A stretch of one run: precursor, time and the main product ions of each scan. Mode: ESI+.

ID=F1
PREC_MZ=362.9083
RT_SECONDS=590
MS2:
mass_to_charge 105.032 | h 25.3; mass_to_charge 106.035 | h 9.5;
mass_to_charge 107.965 | h 9.4; mass_to_charge 129.048 | h 3.1;
mass_to_charge 151.099 | h 3.4; mass_to_charge 158.961 | h 6.9;
mass_to_charge 163.074 | h 100.0; mass_to_charge 164.078 | h 37.6;
mass_to_charge 165.082 | h 6.9; mass_to_charge 195.119 | h 4.3;
mass_to_charge 221.121 | h 3.9; mass_to_charge 226.949 | h 11.5;
mass_to_charge 243.096 | h 9.0; mass_to_charge 244.095 | h 3.1;
mass_to_charge 289.066 | h 3.6; mass_to_charge 297.870 | h 3.1;
mass_to_charge 307.778 | h 3.3; mass_to_charge 321.107 | h 3.4;
mass_to_charge 361.186 | h 3.6; mass_to_charge 361.255 | h 3.3

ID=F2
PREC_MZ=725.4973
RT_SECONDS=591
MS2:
mass_to_charge 107.967 | h 7.2; mass_to_charge 115.110 | h 18.1;
mass_to_charge 117.089 | h 7.1; mass_to_charge 137.107 | h 4.7;
mass_to_charge 173.151 | h 25.5; mass_to_charge 226.947 | h 6.7;
mass_to_charge 231.191 | h 8.6; mass_to_charge 243.941 | h 4.8;
mass_to_charge 269.718 | h 4.5; mass_to_charge 289.233 | h 4.3;
mass_to_charge 298.738 | h 4.5; mass_to_charge 301.231 | h 5.3;
mass_to_charge 307.736 | h 4.7; mass_to_charge 321.239 | h 4.5;
mass_to_charge 330.238 | h 4.7; mass_to_charge 337.100 | h 9.5;
mass_to_charge 355.196 | h 4.3; mass_to_charge 356.790 | h 6.9;
mass_to_charge 379.918 | h 6.4; mass_to_charge 381.105 | h 24.5;
mass_to_charge 382.103 | h 4.5; mass_to_charge 485.365 | h 4.5;
mass_to_charge 503.357 | h 6.7; mass_to_charge 714.535 | h 13.6;
mass_to_charge 715.039 | h 8.1; mass_to_charge 716.510 | h 6.0;
mass_to_charge 721.959 | h 4.7; mass_to_charge 722.195 | h 4.8;
mass_to_charge 722.549 | h 100.0; mass_to_charge 722.659 | h 5.0;
mass_to_charge 723.051 | h 85.4; mass_to_charge 723.555 | h 46.2;
mass_to_charge 723.640 | h 4.5

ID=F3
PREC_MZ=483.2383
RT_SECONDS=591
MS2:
mass_to_charge 83.091 | h 9.1; mass_to_charge 107.964 | h 6.6;
mass_to_charge 112.086 | h 38.3; mass_to_charge 133.087 | h 8.0;
mass_to_charge 141.112 | h 100.0; mass_to_charge 142.115 | h 15.0;
mass_to_charge 161.082 | h 8.4; mass_to_charge 176.934 | h 7.7;
mass_to_charge 226.947 | h 6.9; mass_to_charge 227.208 | h 8.8;
mass_to_charge 259.915 | h 8.4; mass_to_charge 265.964 | h 6.9;
mass_to_charge 269.156 | h 9.1; mass_to_charge 283.173 | h 7.7;
mass_to_charge 287.958 | h 8.4; mass_to_charge 332.282 | h 7.7;
mass_to_charge 337.097 | h 8.8; mass_to_charge 381.322 | h 7.3;
mass_to_charge 423.210 | h 8.0; mass_to_charge 465.364 | h 8.4;
mass_to_charge 481.257 | h 7.7; mass_to_charge 481.409 | h 8.8

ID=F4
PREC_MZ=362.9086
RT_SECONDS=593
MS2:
mass_to_charge 105.032 | h 40.5; mass_to_charge 106.036 | h 5.6;
mass_to_charge 109.102 | h 5.9; mass_to_charge 158.962 | h 5.1;
mass_to_charge 163.036 | h 5.6; mass_to_charge 163.073 | h 100.0;
mass_to_charge 164.077 | h 27.7; mass_to_charge 165.076 | h 8.2;
mass_to_charge 222.990 | h 7.4; mass_to_charge 226.951 | h 31.8;
mass_to_charge 227.950 | h 3.6; mass_to_charge 343.149 | h 14.4;
mass_to_charge 344.155 | h 8.5; mass_to_charge 345.269 | h 4.9;
mass_to_charge 346.297 | h 4.9; mass_to_charge 360.193 | h 5.6;
mass_to_charge 360.234 | h 4.9; mass_to_charge 361.174 | h 4.6

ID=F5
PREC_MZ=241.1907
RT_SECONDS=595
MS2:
mass_to_charge 105.034 | h 100.0; mass_to_charge 126.967 | h 32.3;
mass_to_charge 160.943 | h 36.9; mass_to_charge 161.092 | h 30.8;
mass_to_charge 163.069 | h 30.8; mass_to_charge 174.899 | h 26.2;
mass_to_charge 178.955 | h 29.2; mass_to_charge 178.982 | h 32.3;
mass_to_charge 196.967 | h 30.8; mass_to_charge 201.981 | h 33.8;
mass_to_charge 210.992 | h 33.8; mass_to_charge 211.067 | h 49.2;
mass_to_charge 215.927 | h 29.2; mass_to_charge 220.899 | h 35.4;
mass_to_charge 226.103 | h 38.5

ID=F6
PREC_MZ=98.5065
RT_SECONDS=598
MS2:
mass_to_charge 89.010 | h 21.8; mass_to_charge 90.007 | h 100.0

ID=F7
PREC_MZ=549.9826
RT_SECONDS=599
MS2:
mass_to_charge 115.958 | h 21.5; mass_to_charge 116.955 | h 7.7;
mass_to_charge 133.966 | h 7.3; mass_to_charge 153.000 | h 8.0;
mass_to_charge 312.852 | h 7.7; mass_to_charge 350.966 | h 8.4;
mass_to_charge 368.717 | h 7.7; mass_to_charge 434.863 | h 8.0;
mass_to_charge 446.091 | h 8.4; mass_to_charge 451.964 | h 9.1;
mass_to_charge 453.949 | h 8.4; mass_to_charge 454.921 | h 9.1;
mass_to_charge 471.327 | h 7.7; mass_to_charge 475.540 | h 8.0;
mass_to_charge 475.701 | h 9.9; mass_to_charge 503.166 | h 9.1;
mass_to_charge 508.982 | h 10.9; mass_to_charge 510.976 | h 8.8;
mass_to_charge 517.987 | h 17.2; mass_to_charge 519.005 | h 10.6;
mass_to_charge 523.958 | h 7.7; mass_to_charge 525.990 | h 13.5;
mass_to_charge 526.491 | h 11.7; mass_to_charge 526.989 | h 100.0;
mass_to_charge 527.490 | h 35.0; mass_to_charge 527.995 | h 20.8;
mass_to_charge 528.976 | h 7.7; mass_to_charge 529.493 | h 12.8;
mass_to_charge 529.603 | h 9.9; mass_to_charge 537.505 | h 9.1;
mass_to_charge 538.499 | h 81.0; mass_to_charge 538.999 | h 28.1;
mass_to_charge 539.503 | h 15.0; mass_to_charge 540.072 | h 7.7;
mass_to_charge 540.497 | h 13.1; mass_to_charge 547.523 | h 7.7

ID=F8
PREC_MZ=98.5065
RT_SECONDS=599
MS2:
mass_to_charge 90.006 | h 100.0

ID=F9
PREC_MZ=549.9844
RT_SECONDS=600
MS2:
mass_to_charge 115.959 | h 9.8; mass_to_charge 149.937 | h 4.1;
mass_to_charge 165.937 | h 4.1; mass_to_charge 184.949 | h 4.1;
mass_to_charge 217.854 | h 4.1; mass_to_charge 233.080 | h 4.1;
mass_to_charge 238.956 | h 4.2; mass_to_charge 360.113 | h 4.4;
mass_to_charge 408.729 | h 4.6; mass_to_charge 433.926 | h 6.3;
mass_to_charge 438.756 | h 3.9; mass_to_charge 470.976 | h 3.9;
mass_to_charge 480.313 | h 3.9; mass_to_charge 486.393 | h 4.1;
mass_to_charge 495.936 | h 4.2; mass_to_charge 496.774 | h 4.8;
mass_to_charge 497.421 | h 5.0; mass_to_charge 507.985 | h 4.1;
mass_to_charge 508.987 | h 7.4; mass_to_charge 509.968 | h 4.6;
mass_to_charge 517.985 | h 9.2; mass_to_charge 519.518 | h 4.6;
mass_to_charge 526.499 | h 5.0; mass_to_charge 526.992 | h 100.0;
mass_to_charge 527.057 | h 4.1; mass_to_charge 527.493 | h 18.4;
mass_to_charge 528.983 | h 9.4; mass_to_charge 529.488 | h 7.9;
mass_to_charge 537.501 | h 10.3; mass_to_charge 537.998 | h 7.8;
mass_to_charge 538.501 | h 55.5; mass_to_charge 539.000 | h 23.8;
mass_to_charge 539.502 | h 14.9; mass_to_charge 539.996 | h 9.8;
mass_to_charge 541.494 | h 5.3; mass_to_charge 545.954 | h 5.9

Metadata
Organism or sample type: Homo sapiens
Instrument: maXis
Sample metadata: material: skin swab
Dataset: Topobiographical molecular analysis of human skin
